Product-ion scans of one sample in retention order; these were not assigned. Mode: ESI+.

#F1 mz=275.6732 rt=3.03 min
m/z, INTENSITY %
266.0693, 32
259.9402, 34
257.9674, 32
254.1712, 33
253.0958, 33
240.9239, 41
237.0749, 33
236.9615, 34
235.1189, 87
234.1027, 42
228.1694, 44
228.1123, 39
224.0426, 35
222.0779, 33
218.9364, 33
210.9609, 43
209.1064, 52
208.1418, 34
195.0712, 33
191.0477, 34
182.1691, 46
182.0563, 36
181.0694, 32
166.0610, 95
162.1036, 39
156.1260, 33
148.0614, 37
142.0193, 35
137.0846, 37
134.9423, 35
132.0839, 32
129.1016, 63
120.0805, 53
112.0896, 63
110.0722, 100

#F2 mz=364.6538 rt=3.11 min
m/z, INTENSITY %
355.0530, 25
352.1003, 25
340.2148, 26
331.1791, 25
316.6732, 30
313.1545, 25
305.1042, 25
299.1285, 40
298.1787, 28
294.1445, 28
292.1272, 53
286.1157, 28
284.1034, 26
283.1230, 64
282.8931, 26
279.1265, 35
278.1200, 30
276.1169, 29
274.1086, 26
268.1179, 25
260.9294, 25
257.0636, 26
244.0848, 25
234.0875, 34
232.0972, 27
227.1060, 26
198.1227, 27
185.1393, 27
175.1203, 28
157.0973, 31
147.1135, 40
143.1207, 26
136.0783, 36
129.1032, 85
120.0820, 100

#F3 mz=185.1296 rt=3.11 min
m/z, INTENSITY %
176.9780, 33
174.9716, 31
173.9660, 47
172.9673, 55
163.9658, 41
157.9491, 18
144.9731, 30
143.9875, 40
142.9859, 73
140.9824, 20
137.0287, 32
134.9400, 31
133.9789, 100
128.0282, 30
125.0751, 29
124.9744, 70
123.0248, 37
120.9410, 9
116.9280, 29
115.9699, 53
112.9573, 42
106.9661, 39
104.9462, 48
100.9342, 40
98.9624, 42
98.9367, 45
97.9919, 64
97.9607, 42
88.9518, 35

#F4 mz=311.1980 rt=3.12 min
m/z, INTENSITY %
304.0969, 17
298.1053, 17
294.1122, 19
292.1695, 25
290.9079, 20
288.1524, 17
278.0901, 18
270.9314, 23
261.0966, 19
259.1257, 18
257.1613, 25
236.1155, 23
235.1210, 99
221.1446, 16
219.0987, 19
209.1062, 23
207.1215, 58
205.0751, 17
181.1091, 19
166.0620, 54
165.0590, 18
163.0776, 17
157.1331, 49
155.0585, 16
152.0155, 17
147.0437, 28
141.0249, 17
138.0627, 18
132.1045, 20
130.1044, 25
130.0833, 17
129.1019, 100
120.0819, 38
110.0714, 92
103.0532, 22
44.9388, 18

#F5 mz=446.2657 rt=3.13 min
m/z, INTENSITY %
349.1604, 20
297.1783, 12
287.1771, 15
265.1554, 13
244.0931, 12
235.1102, 13
231.1670, 13
230.1259, 14
227.1574, 16
202.1306, 14
202.0839, 20
201.1250, 20
200.1427, 14
188.0747, 16
187.1113, 12
186.1241, 25
185.1190, 14
185.0993, 13
174.0892, 13
173.1284, 22
169.1039, 14
159.0930, 14
155.1196, 14
155.0797, 20
143.1170, 15
143.0809, 20
141.1018, 13
136.0760, 25
132.1019, 22
130.1097, 17
129.1025, 100
123.0446, 15
120.0812, 31
115.0879, 20
110.0714, 20
102.0543, 12

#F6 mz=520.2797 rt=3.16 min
m/z, INTENSITY %
457.0975, 14
375.1198, 18
365.6651, 14
350.1725, 14
342.2083, 14
338.1842, 15
313.6947, 14
296.1817, 17
279.1378, 44
277.1218, 14
258.1496, 18
239.1035, 55
229.1565, 20
229.1199, 18
228.1361, 16
217.0846, 16
215.1420, 17
204.1030, 18
203.1035, 36
185.1668, 14
185.1290, 100
182.0839, 27
173.1285, 14
171.1146, 37
166.0866, 16
165.0597, 16
157.1342, 85
157.0981, 27
143.1180, 15
136.0764, 69
132.0999, 14
129.1036, 14
120.0812, 32
119.0487, 16
102.0568, 19
101.0731, 18

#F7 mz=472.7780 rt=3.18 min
m/z, INTENSITY %
460.1961, 73
457.2073, 64
448.2057, 51
432.6606, 54
427.2505, 45
425.2357, 55
423.3269, 46
418.1750, 46
412.6544, 56
412.1800, 63
392.6601, 53
391.0212, 48
364.6915, 45
348.6978, 43
343.1578, 84
333.0732, 45
279.1411, 71
261.1449, 44
245.1883, 56
240.1387, 45
233.1566, 64
232.0993, 52
231.0940, 76
230.1131, 97
229.1568, 80
229.1313, 49
228.1363, 49
203.1054, 99
201.1203, 65
200.1432, 45
189.0872, 100
185.0546, 44
132.1055, 91
129.1013, 94
120.0833, 48
104.0540, 54

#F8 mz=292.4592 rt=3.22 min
m/z, INTENSITY %
289.1095, 38
283.1174, 40
274.8867, 38
271.1438, 39
268.8978, 40
262.9297, 49
261.9238, 44
260.9166, 43
254.1839, 61
250.0569, 41
243.0818, 53
236.1045, 40
228.0909, 40
223.0012, 40
221.9385, 45
214.9381, 37
214.0811, 42
214.0477, 38
213.0922, 37
209.9604, 38
207.1495, 39
203.0339, 65
199.1822, 40
187.0880, 39
179.1304, 37
173.1290, 41
170.0629, 52
159.0922, 40
158.1175, 56
141.1030, 37
136.0769, 37
120.0792, 100
103.0526, 39

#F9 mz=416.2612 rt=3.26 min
m/z, INTENSITY %
411.6968, 16
397.2073, 18
384.2798, 35
383.2775, 38
382.2933, 20
376.7110, 18
376.2129, 21
375.2014, 18
371.1917, 22
369.2120, 23
366.1410, 17
361.1277, 16
356.2877, 18
355.2095, 25
320.8999, 16
301.1597, 19
300.1599, 19
284.1717, 25
284.1250, 24
270.1970, 19
268.0630, 16
228.1353, 41
215.1352, 23
201.1245, 47
200.1411, 100
189.1250, 26
187.1130, 18
183.1141, 31
178.1409, 15
156.0778, 75
155.0791, 18
136.0764, 23
129.1026, 42
128.1043, 18
120.0833, 22
110.0743, 18

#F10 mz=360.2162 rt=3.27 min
m/z, INTENSITY %
338.9065, 18
335.1751, 18
320.1642, 15
313.2437, 19
312.1949, 17
281.8998, 15
280.8916, 18
271.0921, 17
268.1021, 17
255.0731, 24
250.0569, 19
245.1310, 17
245.0842, 18
243.0260, 17
240.8868, 15
236.0342, 16
228.0521, 18
222.9418, 16
202.1270, 21
201.1230, 100
184.0919, 25
184.0726, 15
160.1100, 17
158.0967, 18
156.1010, 38
148.0760, 15
147.0557, 16
143.1233, 24
143.0815, 24
137.0823, 16
136.0773, 30
121.0833, 20
120.0820, 73
113.1096, 16
112.1191, 15
104.0571, 22

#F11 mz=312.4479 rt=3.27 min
m/z, INTENSITY %
301.1748, 32
300.1545, 39
296.9177, 66
294.7371, 29
285.1638, 35
284.9128, 29
274.1349, 33
270.1999, 34
261.1191, 32
254.1871, 51
250.0758, 31
248.9189, 30
246.1072, 30
243.9234, 32
242.2008, 67
225.1707, 52
219.0777, 32
211.0576, 32
201.1210, 42
200.1445, 30
194.1411, 28
178.1308, 51
159.0632, 31
157.1114, 75
156.0775, 100
150.0515, 30
130.0402, 29
129.1020, 80
122.0752, 31
120.0800, 56
113.0715, 29
112.0865, 37
110.0718, 49
93.0486, 32

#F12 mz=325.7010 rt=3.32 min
m/z, INTENSITY %
317.1374, 69
310.0465, 35
304.1316, 35
302.1461, 35
299.2022, 59
291.9896, 35
284.1028, 40
281.0717, 39
276.1718, 37
271.1183, 38
270.1165, 39
268.0728, 34
263.9080, 44
262.9354, 37
258.1152, 36
256.8690, 38
252.9258, 34
252.0719, 36
251.1512, 100
240.0628, 38
239.1448, 41
233.1010, 41
232.0578, 36
227.0884, 38
223.1617, 89
214.0433, 34
182.0792, 57
178.0638, 36
159.0905, 60
137.0777, 38
136.0789, 89
132.1002, 42
130.0879, 35
129.1037, 65
120.0813, 77
110.0720, 63

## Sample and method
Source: Homo sapiens
Instrument: maXis
Sample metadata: extract: ethyl acetate then methanol; method: maXis qTOF, positive mode; clinical group: cystic fibrosis; material: sputum
Study: 4y longitudinal
